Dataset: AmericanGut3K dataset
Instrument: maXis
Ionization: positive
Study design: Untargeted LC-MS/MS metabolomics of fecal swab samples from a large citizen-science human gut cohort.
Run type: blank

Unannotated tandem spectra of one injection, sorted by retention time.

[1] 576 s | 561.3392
strong (>30%): 310.3096 559.3842
medium (5-30%): 87.0450 137.1191 147.1168 162.1255 233.1768 242.2894 281.3016 282.2867 291.1979 307.2972 309.3203 392.9870 395.2448 515.3196 516.3290 543.3054 558.2726 558.3668 558.5579 559.3390 559.5223
weak (<5%): 393.2155 399.2300 441.2897 513.3838 514.3548 554.8055 558.3145

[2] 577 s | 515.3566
strong (>30%): 515.3530
medium (5-30%): 152.0830 180.8734 431.0182 513.3011 513.3461
weak (<5%): 197.0745 211.0320 282.8853 290.8269 291.3075 348.9790 361.1441 436.9497 470.3242 513.0510

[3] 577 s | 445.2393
strong (>30%): 443.3318 445.2427
medium (5-30%): 82.9439 215.1305
weak (<5%): 123.1154 127.1159 139.0758 174.0722 181.9547 225.0932 258.1410 264.0984 275.0501 315.1738 354.2462 359.0015 399.2393 402.2318 443.2101

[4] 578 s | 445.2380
strong (>30%): 443.3346 445.2396
medium (5-30%): 139.0764 147.1180 183.0517 309.7700 315.9013 355.2404 357.1972 399.2386 400.2389 401.2365 430.2309 443.2440
weak (<5%): 353.2242

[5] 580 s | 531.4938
strong (>30%): 101.0724 121.0930 180.0705 190.8995 230.1350 249.1027 304.2732 324.8063 337.3668 364.0858 417.1446 419.2429 432.3636 458.7121 529.2164

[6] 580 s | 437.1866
strong (>30%): 98.9856
medium (5-30%): 116.9935 437.1920
weak (<5%): 83.0881 87.0431 99.0789 177.1102 266.9783 268.1747 299.1558 321.1306 434.2179 435.1758

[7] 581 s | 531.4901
strong (>30%): 531.4887
medium (5-30%): 91.0794 107.0848 171.1008 189.1717 198.8616 272.1342 276.1929 384.0836 446.3282 508.3472
weak (<5%): 147.0863 190.8850 192.0711 224.0428 293.1605 362.1210 397.2631 425.2665 523.6975 529.3355 529.3798

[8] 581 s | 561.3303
strong (>30%): 559.3908 561.3239
medium (5-30%): 107.0889 124.0887 167.0674 190.9063 265.0987 266.9942 282.2820 310.3111 411.2777 457.2802 515.3174 558.3958 559.1468 559.5195
weak (<5%): 109.1009 223.1656 233.9127 243.1655 281.3006 283.2598 309.3313 425.0940 466.4301 469.3104 483.3007 500.5154 522.9077 558.4618 559.2517 559.4667

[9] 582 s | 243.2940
strong (>30%): 85.1017 237.9257
medium (5-30%): 86.1047 184.8928

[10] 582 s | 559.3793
strong (>30%): 559.3771
medium (5-30%): 87.0450 98.9855 136.0449 167.1457 282.9700 283.2683 307.1420 311.2973 313.1909 332.9675 352.8028 420.2188 486.1122 515.2370 515.3156 516.3242 521.5434 545.7491 550.8976 557.3701 557.4988
weak (<5%): 182.0630 328.3076 328.3684 329.1671 350.2694 355.9118 439.0971 515.3811 518.3268 519.2843 556.2938 556.5176

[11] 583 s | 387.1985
strong (>30%): 387.2002
medium (5-30%): 341.1889 385.2595
weak (<5%): 123.0825 182.8900 204.0899 216.9224 225.1069 247.1723 265.8310 266.2602 283.1376 295.1884 335.3008 371.2245 384.2777 385.2190

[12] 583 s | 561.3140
strong (>30%): 282.2809 559.3817
medium (5-30%): 117.0906 175.1478 310.3160 327.3416 416.2196 515.3206 559.3080 559.5299
weak (<5%): 124.0877 147.1202 175.0762 175.0998 191.1723 224.0629 326.8777 339.0422 469.3062 470.3253 503.3477 505.3654 516.3220 523.5733 538.3056 547.3288 558.1860 558.2537 558.5137 558.5669 559.1325 559.4545

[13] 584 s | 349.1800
strong (>30%): 349.1851
medium (5-30%): 132.0688 151.0993 161.1306 292.2423 305.1045 308.1711 347.1749

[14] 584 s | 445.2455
strong (>30%): 445.2400
medium (5-30%): 97.0679 117.9551 173.1280 399.2427 443.2996 443.3381
weak (<5%): 151.1075 165.0939 220.7492 283.2239 303.9310 385.0736 387.1889 403.1553

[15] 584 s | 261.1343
strong (>30%): 261.1313
medium (5-30%): 90.9770 123.1184 219.8753

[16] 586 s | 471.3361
strong (>30%): 471.3307
medium (5-30%): 411.2138 469.1744 469.3249
weak (<5%): 400.2682 409.1567 433.0078 468.5386

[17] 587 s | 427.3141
strong (>30%): 90.9765 177.1131 264.1724 283.1104 380.3913 424.4902 425.2794 425.3103

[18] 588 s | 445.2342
strong (>30%): 284.8167 399.2385 423.3660 443.2983 443.3499
medium (5-30%): 90.9772 139.1108 165.0891 201.1300 226.0384 237.1128 237.1641 318.9511 337.1526 399.2972 409.3024 411.2507 439.3963 441.1924

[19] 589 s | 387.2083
strong (>30%): 385.2568 387.2027
medium (5-30%): 163.1486 321.3135 341.1913 385.1424 385.3012 385.3511
weak (<5%): 225.0518 283.1484 295.1809 339.3402 342.2092 371.2271

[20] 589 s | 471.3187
strong (>30%): 109.0589 124.0869 137.8215 138.9048 158.9631 233.2274 351.2386 353.1371 402.3911 402.9829 413.3503 426.2945 437.4118 442.2857 469.2384 469.3614 469.4250

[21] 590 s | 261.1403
strong (>30%): 90.9786 156.1005 164.1040 190.1198 201.0514

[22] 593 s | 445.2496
strong (>30%): 399.2368 443.3306
medium (5-30%): 107.9685 111.1169 217.1060 219.0233 275.0869 283.1517 300.1373 387.2062 400.2248

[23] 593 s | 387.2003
strong (>30%): 387.2003
medium (5-30%): 82.9463 132.8283 148.9448 283.1522 341.1888 385.1955 385.2528 385.2967
weak (<5%): 84.0800 251.2338 319.0033 328.1458 384.2902

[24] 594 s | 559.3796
strong (>30%): 87.0447 99.0800 131.0928 162.9123 175.1376 177.1071 219.1749 226.1172 266.1620 313.1996 342.7628 412.2785 476.9604 485.3432 513.2817 515.3063 539.4186 556.3356 556.3783 556.5806 556.8904 557.3810 557.4331 557.8107
medium (5-30%): 183.0398 372.1277 373.1010 450.0304 469.3066 473.7834 493.3474 514.9990 557.3299 557.4695

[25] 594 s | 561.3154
strong (>30%): 559.3798 559.5170
medium (5-30%): 282.2722 284.8061 299.1265 324.2902 327.3383 394.9352 508.9219 512.4584 515.3155 516.3347 558.5133 558.5883 559.4491 559.6704
weak (<5%): 205.1782 207.1410 302.0664 309.3241 411.3852 495.2564 553.3595 559.7064

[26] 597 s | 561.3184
strong (>30%): 559.3821 561.3243
medium (5-30%): 124.0894 149.9551 158.9669 226.1127 226.9512 459.1994 474.2813 515.3176 559.5191
weak (<5%): 157.1257 176.1378 185.1561 186.8893 277.2136 284.2981 302.2807 309.3200 310.2800 335.9717 397.7144 515.6208 516.3193 535.2906 558.3740 558.5233

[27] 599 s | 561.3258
strong (>30%): 559.3806 561.3293
medium (5-30%): 249.1049 282.2823 310.3154 365.6638 457.2866 499.1893 515.3146 559.5115
weak (<5%): 158.9659 209.0396 216.9229 222.1344 239.0328 283.1470 293.2047 310.2876 319.0348 395.2347 404.9755 473.1571 541.1423 558.2800 558.4095 558.5020 559.3015 559.5833

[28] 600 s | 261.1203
strong (>30%): 132.9910 160.0500 161.1113 233.0771

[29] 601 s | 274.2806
strong (>30%): 88.0652 89.0801 133.1006 198.1304 206.8908

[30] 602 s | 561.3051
strong (>30%): 559.3759 559.5164
medium (5-30%): 133.0892 281.2979 282.2866 390.9688 427.7339 430.2771 487.2137 514.8328 515.3245 541.4175 559.4458
weak (<5%): 116.0799 157.1177 180.1432 190.9689 253.1358 299.3061 300.9610 305.2465 310.3071 394.9836 396.9395 448.8010 457.2842 461.3130 515.0779 516.0391 516.9807 558.3133 558.4296 559.2900

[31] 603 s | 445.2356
strong (>30%): 445.2422
medium (5-30%): 93.0317 300.1584 399.2298 443.2325 443.2701 443.3080 443.3351
weak (<5%): 123.1134 239.0378 289.1951 341.1931 376.9894 377.0946 389.2923 443.1889

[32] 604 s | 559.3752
strong (>30%): 87.0432 89.0608 124.0728 128.1649 154.0633 158.9660 171.1386 231.0550 256.1732 269.9858 284.8282 302.9827 333.3336 354.9725 370.9024 428.1867 501.3141 503.2860 513.3296 515.3204 557.3358 557.3632 557.4146
medium (5-30%): 226.9530 299.0690 356.9724 377.2325 500.8979 556.3637

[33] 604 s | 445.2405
strong (>30%): 443.3011 445.2410
medium (5-30%): 108.0873 226.8905 272.9791 316.9952 341.1933 342.2057 377.0977 398.3022 399.2401 401.2404

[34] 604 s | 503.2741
strong (>30%): 90.9745 137.1337 165.9074 195.0608 246.0405 311.3049 342.1242 378.2992 412.2697 457.2792 483.2409 501.2809 501.3406
medium (5-30%): 140.0690 198.1206 245.1536 299.0656 336.9774 343.1738 372.8136 434.9267 457.2115 501.3929

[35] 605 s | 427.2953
strong (>30%): 427.3010
medium (5-30%): 90.9791 233.1233 332.9874 359.2179 383.2784 425.2835
weak (<5%): 162.9435 312.8264 357.9611 425.3476

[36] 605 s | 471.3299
strong (>30%): 471.3287
medium (5-30%): 267.1288 334.0460 400.4075 400.9885 409.2274 442.1434 468.5479 469.3234
weak (<5%): 99.0833 140.0723 300.2646 306.1380 344.2319 399.8885 401.3257 402.8914 430.2315 469.4360 469.4846

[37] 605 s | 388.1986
strong (>30%): 341.1909 388.2001
medium (5-30%): 82.9462 205.0005 225.0407 283.1599 304.9745 340.3438 371.2411 385.3728

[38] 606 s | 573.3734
strong (>30%): 83.0834 87.0485 154.9782 197.1109 227.1963 267.0235 270.1677 320.3125 329.2126 345.1838 370.3021 383.1577 404.9569 404.9870 405.0169 408.4402 409.2273 427.2751 436.9676 469.2954 475.2884 503.2752 527.2693 527.3577 570.3353 570.3697 571.3348 571.5943 571.7188

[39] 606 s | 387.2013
strong (>30%): 387.2024
medium (5-30%): 215.1243 243.1011 261.0675 283.1594 341.1865 345.1398 382.8692 385.2552 385.2926 385.6873
weak (<5%): 80.9401 148.9302 162.9003 216.9185 284.1543 285.1313 318.0045

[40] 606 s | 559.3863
strong (>30%): 559.3780
medium (5-30%): 87.0452 120.0032 132.9884 134.0930 226.0472 226.9475 230.9816 324.1887 457.2788 510.9394 513.3489 515.3210 516.3352 556.3633 557.3404 557.4248 557.4979
weak (<5%): 274.1378 307.8511 322.9539 392.9429 470.3127 485.5861 493.0088 508.4221 515.2114 516.5272 555.4484
